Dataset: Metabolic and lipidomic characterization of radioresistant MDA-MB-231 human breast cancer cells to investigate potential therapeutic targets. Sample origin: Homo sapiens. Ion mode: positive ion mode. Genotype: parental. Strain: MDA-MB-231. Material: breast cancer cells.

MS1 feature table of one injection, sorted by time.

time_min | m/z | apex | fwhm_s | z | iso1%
1.09 | 748.5 | 2.0e4 | 7 | - | -
1.09 | 613.4 | 1.7e4 | 1 | - | -
1.09 | 808.6 | 2.7e4 | 4 | - | -
1.09 | 821.6 | 2.3e4 | 6 | - | -
1.09 | 593.5 | 2.2e4 | 4 | - | -
1.09 | 684.1 | 2.1e4 | 6 | - | -
1.09 | 770.5 | 1.7e4 | 3 | - | -
1.09 | 817.0 | 3.1e4 | 13 | - | -
1.09 | 782.8 | 2.6e4 | 3 | - | -
1.09 | 592.3 | 2.4e4 | 3 | - | -
1.09 | 808.6 | 2.4e4 | 9 | - | -
1.09 | 811.5 | 2.0e4 | 8 | - | -
1.09 | 628.0 | 1.6e4 | 1 | - | -
1.09 | 782.6 | 3.2e4 | 4 | - | -
1.09 | 595.7 | 2.9e4 | 10 | - | -
1.09 | 814.9 | 2.5e4 | 9 | - | -
1.09 | 579.5 | 2.2e4 | 6 | - | -
1.09 | 985.4 | 2.2e4 | 9 | - | -
1.09 | 687.2 | 1.9e4 | 9 | 1 | 66
1.09 | 1053.9 | 1.6e4 | 1 | - | -
1.09 | 640.8 | 1.6e4 | 3 | - | -
1.10 | 816.4 | 2.9e4 | 4 | - | -
1.10 | 762.8 | 2.5e4 | 3 | - | -
1.10 | 623.1 | 2.0e4 | 3 | - | -
1.10 | 832.9 | 2.2e4 | 8 | - | -
1.10 | 895.4 | 2.2e4 | 6 | - | -
1.10 | 1169.4 | 2.0e4 | 6 | - | -
1.10 | 704.6 | 2.0e4 | 7 | - | -
1.10 | 1035.5 | 1.9e4 | 14 | - | -
1.10 | 720.8 | 3.2e4 | 2 | - | -
1.10 | 750.3 | 2.4e4 | 0 | - | -
1.10 | 768.5 | 2.2e4 | 2 | - | -
1.10 | 1044.2 | 1.7e4 | 6 | - | -
1.10 | 686.1 | 1.7e4 | 6 | - | -
1.10 | 746.4 | 2.5e4 | 2 | - | -
1.10 | 1034.5 | 1.7e4 | 17 | - | -
1.10 | 523.0 | 1.6e4 | 10 | - | -
1.11 | 720.0 | 2.5e4 | 2 | - | -
1.11 | 579.5 | 2.1e4 | 1 | - | -
1.11 | 564.1 | 2.8e4 | 5 | - | -
